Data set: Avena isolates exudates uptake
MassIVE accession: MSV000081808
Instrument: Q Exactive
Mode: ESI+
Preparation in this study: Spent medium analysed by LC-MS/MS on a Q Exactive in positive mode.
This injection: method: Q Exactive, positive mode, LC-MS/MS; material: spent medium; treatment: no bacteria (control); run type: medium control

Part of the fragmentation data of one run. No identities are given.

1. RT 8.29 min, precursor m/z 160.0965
strong (>30%): 70.0661 114.0919 160.0973
medium (5-30%): 114.0557 142.0865
weak (<5%): 73.1043 108.9173 115.0951 133.0653 154.9651

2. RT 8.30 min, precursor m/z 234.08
strong (>30%): 112.0738 144.9935 234.0774
weak (<5%): 67.0489 69.9087 100.0502 106.8803

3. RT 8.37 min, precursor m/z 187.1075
strong (>30%): 187.1082
medium (5-30%): 88.0223 95.0611 109.0766 123.0922 139.0868 151.0870 169.0976
weak (<5%): 125.0716 146.0605

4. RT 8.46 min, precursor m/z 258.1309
strong (>30%): 155.0685 171.0631 258.1315
weak (<5%): 50.9626 202.8307

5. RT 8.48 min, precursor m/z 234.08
strong (>30%): 144.9933 234.0768
medium (5-30%): 112.0739
weak (<5%): 92.0010 130.0864

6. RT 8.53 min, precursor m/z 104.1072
strong (>30%): 104.1076
medium (5-30%): 56.0505 60.0818 61.0116
weak (<5%): 58.0661

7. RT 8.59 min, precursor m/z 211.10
strong (>30%): 90.0920 108.0425 112.0376 124.0376 151.0868 152.0323
medium (5-30%): 123.0112 166.1918 168.1857

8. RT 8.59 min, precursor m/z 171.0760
strong (>30%): 72.0453 89.0717 111.0558 141.0662 153.0662 171.0771
medium (5-30%): 70.0660 95.0610 109.0401 112.0876

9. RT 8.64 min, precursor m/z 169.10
strong (>30%): 109.0766 151.0870 169.0974
medium (5-30%): 108.0324 110.0720 151.0504
weak (<5%): 109.0405 123.0921 126.0425 152.0706

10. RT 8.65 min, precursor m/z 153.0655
strong (>30%): 56.0505 95.0611 153.0662
medium (5-30%): 58.0662 59.0739 81.0457 106.0491 111.0558 135.0278
weak (<5%): 125.0713

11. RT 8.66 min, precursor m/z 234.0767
strong (>30%): 112.0738 144.9933 234.0774
weak (<5%): 138.0527

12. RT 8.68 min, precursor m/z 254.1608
strong (>30%): 195.1133 254.1615
medium (5-30%): 194.1296 214.0389
weak (<5%): 98.9761 98.9849 123.0551 171.8788 223.0974 232.0502

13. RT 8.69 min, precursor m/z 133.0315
strong (>30%): 61.0116 87.0271 133.0321
medium (5-30%): 58.9960 75.0271 85.0291 86.0972 105.0009
weak (<5%): 85.0114 105.0375

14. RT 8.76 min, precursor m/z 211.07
strong (>30%): 211.0693
medium (5-30%): 90.0919 147.0029
weak (<5%): 77.9696 95.8769 98.0215 112.0374 123.0113 151.0868 160.0687

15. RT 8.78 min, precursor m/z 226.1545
strong (>30%): 60.0454 209.1287 226.1553
medium (5-30%): 70.0660 90.0557 107.0497
weak (<5%): 56.0503 84.0815 125.0715 210.1304

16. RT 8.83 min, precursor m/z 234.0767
strong (>30%): 144.9933 234.0775
medium (5-30%): 112.0739
weak (<5%): 138.0527 145.9961

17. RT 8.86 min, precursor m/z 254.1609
strong (>30%): 195.1130 254.1615
medium (5-30%): 214.0389 232.0499
weak (<5%): 70.0660 98.9850 152.9289 153.1249 194.1289 219.0764

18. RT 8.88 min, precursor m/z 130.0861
strong (>30%): 70.0660 130.0867
medium (5-30%): 84.0816
weak (<5%): 71.0500 71.0694 72.0819 88.0764 112.0873

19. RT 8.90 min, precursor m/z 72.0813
strong (>30%): 55.0553 72.0817
medium (5-30%): 57.0583
weak (<5%): 53.0396 56.0505 56.0586

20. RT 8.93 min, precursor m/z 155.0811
strong (>30%): 95.0611 137.0713 155.0816
medium (5-30%): 60.0817 109.0768 149.9721
weak (<5%): 72.0820 96.0645 131.9615 138.0747

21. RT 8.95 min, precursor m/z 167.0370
strong (>30%): 65.0066 103.0396 121.0323
medium (5-30%): 57.0346 85.0292 144.0330 149.0244 167.0381
weak (<5%): 120.0812 143.0369

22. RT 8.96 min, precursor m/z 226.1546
strong (>30%): 60.0454 209.1288 226.1554
medium (5-30%): 84.0815 90.0556 125.0710
weak (<5%): 70.0660 116.0713 181.1340 210.1316

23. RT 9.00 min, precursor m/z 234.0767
strong (>30%): 112.0737 144.9932 234.0779
medium (5-30%): 72.0817
weak (<5%): 138.0526

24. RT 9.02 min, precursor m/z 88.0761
strong (>30%): 70.0661 72.0817 88.0765
weak (<5%): 72.0453

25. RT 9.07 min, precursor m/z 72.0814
strong (>30%): 55.0553 57.0583 72.0817
medium (5-30%): 56.0505
weak (<5%): 53.0033 53.0397 56.0586

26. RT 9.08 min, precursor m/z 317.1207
strong (>30%): 155.0685 317.1212
medium (5-30%): 185.0424 200.0779 218.0878
weak (<5%): 57.0617 159.9406 235.0448

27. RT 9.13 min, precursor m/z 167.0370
strong (>30%): 65.0066 103.0397 121.0323
medium (5-30%): 57.0345 85.0293 143.0365 144.0323 149.0240 167.0378
weak (<5%): 120.0812

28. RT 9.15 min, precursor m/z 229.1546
strong (>30%): 229.1549
medium (5-30%): 70.0661 86.0972
weak (<5%): 60.0818 142.0871

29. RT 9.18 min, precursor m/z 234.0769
strong (>30%): 112.0740 144.9934 234.0777
weak (<5%): 72.0817 138.0529

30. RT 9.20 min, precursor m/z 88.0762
strong (>30%): 70.0661 88.0765
medium (5-30%): 72.0454 72.0817
weak (<5%): 68.0505

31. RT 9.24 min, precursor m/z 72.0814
strong (>30%): 55.0553 72.0817
medium (5-30%): 57.0584
weak (<5%): 53.0033 53.0397 56.0505 56.0587

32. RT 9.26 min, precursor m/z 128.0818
strong (>30%): 86.0608 128.0823
medium (5-30%): 111.0559
weak (<5%): 55.0553 69.0342 82.0663 83.0614 83.0862 84.0455 87.0640

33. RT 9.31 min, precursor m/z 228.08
strong (>30%): 228.0834
medium (5-30%): 56.9343 60.0454 70.0658 86.0971 95.0868 112.0376 139.0371

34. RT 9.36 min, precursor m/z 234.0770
strong (>30%): 112.0739 144.9933 234.0777
weak (<5%): 71.0735 138.0528 200.9646

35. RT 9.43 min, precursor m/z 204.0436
strong (>30%): 72.0817 101.0174 204.0440
medium (5-30%): 149.0238
weak (<5%): 100.0761 157.0763 158.0387 158.1178

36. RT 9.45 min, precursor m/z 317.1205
strong (>30%): 317.1213
medium (5-30%): 155.0678 185.0429 284.1340

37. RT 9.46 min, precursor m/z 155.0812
strong (>30%): 95.0610 137.0713 155.0818
medium (5-30%): 109.0766 131.9621
weak (<5%): 138.0749 149.9724

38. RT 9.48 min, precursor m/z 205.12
strong (>30%): 72.0817 101.0174
medium (5-30%): 102.0207 103.0133 149.0238
weak (<5%): 57.0709 116.0536 142.0354 158.0387 205.1199

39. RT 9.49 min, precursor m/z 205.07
strong (>30%): 72.0817 101.0174
medium (5-30%): 102.0210 103.0134 149.0237 205.0688
weak (<5%): 57.0709 116.0536 142.0350 158.0384

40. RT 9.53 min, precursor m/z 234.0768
strong (>30%): 112.0738 144.9934 234.0778
weak (<5%): 138.0529 145.9968 216.7796

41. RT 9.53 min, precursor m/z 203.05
strong (>30%): 101.0175
medium (5-30%): 100.0766 203.0531
weak (<5%): 143.0319 157.0770 158.0386 158.1182

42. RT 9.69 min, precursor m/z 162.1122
strong (>30%): 162.1129
medium (5-30%): 60.0818 73.0657 90.0558 102.0921 103.0396
weak (<5%): 55.0553 84.0816 85.0291 103.0956

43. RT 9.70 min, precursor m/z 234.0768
strong (>30%): 144.9933 234.0776
medium (5-30%): 112.0739
weak (<5%): 80.1045 138.0533

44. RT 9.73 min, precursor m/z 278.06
strong (>30%): 146.0216
medium (5-30%): 149.0236 155.0318
weak (<5%): 92.9767 120.9876 147.0252 157.0508 278.0636

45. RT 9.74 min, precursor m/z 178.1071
strong (>30%): 132.1023 178.1079
medium (5-30%): 74.0610 88.0223 88.0766 114.0921
weak (<5%): 102.0921 133.1058 149.0245 160.0972

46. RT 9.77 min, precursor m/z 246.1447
strong (>30%): 72.0817 147.0768
medium (5-30%): 130.0502 246.1457
weak (<5%): 84.0455 86.0973 101.0719 148.0801 229.1192 238.1087

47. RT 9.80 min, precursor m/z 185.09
strong (>30%): 167.0821 185.0925
medium (5-30%): 149.0720
weak (<5%): 50.5567 61.3063 87.4217 90.2812 131.4946

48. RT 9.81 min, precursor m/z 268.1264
strong (>30%): 169.0589 268.1270
medium (5-30%): 70.0003 110.0727 136.0623 136.0755 152.0316 171.8887 212.8331 230.1192

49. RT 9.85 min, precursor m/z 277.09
strong (>30%): 146.0216 277.0900
medium (5-30%): 155.0318
weak (<5%): 58.0660 84.9537 89.9139 94.9039 117.9391 138.0553

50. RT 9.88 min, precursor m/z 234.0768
strong (>30%): 112.0739 144.9934 234.0776
weak (<5%): 63.0052 101.0172 104.0399 107.9725 138.0529 145.9964 163.0053

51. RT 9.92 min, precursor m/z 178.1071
strong (>30%): 74.0609 132.1023 178.1078
medium (5-30%): 88.0223 88.0765 114.0917
weak (<5%): 58.0661 102.0924 133.1060 160.0975

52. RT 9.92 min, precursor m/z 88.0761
strong (>30%): 70.0661 88.0765
medium (5-30%): 72.0817
weak (<5%): 72.0453 72.9990

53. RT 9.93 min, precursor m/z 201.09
strong (>30%): 139.0505 183.0768 201.0876
medium (5-30%): 177.9813
weak (<5%): 70.0659 74.0976 151.1981 157.0612 159.9708 184.0807

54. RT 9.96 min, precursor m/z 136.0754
strong (>30%): 91.0550 119.0497 136.0760
medium (5-30%): 92.0583 118.0658
weak (<5%): 107.0500 109.0651 120.0530

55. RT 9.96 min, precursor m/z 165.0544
strong (>30%): 103.0396 119.0497 123.0445
medium (5-30%): 63.0273 85.0292 95.0498 119.0193 142.0352 147.0444 165.0560

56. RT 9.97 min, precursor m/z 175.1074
strong (>30%): 72.0817 118.0868 129.1027
medium (5-30%): 98.9849
weak (<5%): 55.0549 112.0764 130.0328 130.0864 130.1053 175.1089

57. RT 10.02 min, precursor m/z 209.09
strong (>30%): 112.0373 209.0902
medium (5-30%): 63.8930 80.8870 138.0527

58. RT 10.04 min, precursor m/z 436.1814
strong (>30%): 182.0818
medium (5-30%): 136.0761 165.0553
weak (<5%): 51.0435 53.0118 183.0851 212.8269 219.1289 221.8396

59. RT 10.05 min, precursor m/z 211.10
strong (>30%): 166.0844
medium (5-30%): 90.0921
weak (<5%): 61.0929 68.9758 79.0248 123.0116 126.8862 150.0888

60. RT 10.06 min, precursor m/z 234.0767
strong (>30%): 144.9933 234.0776
medium (5-30%): 112.0739
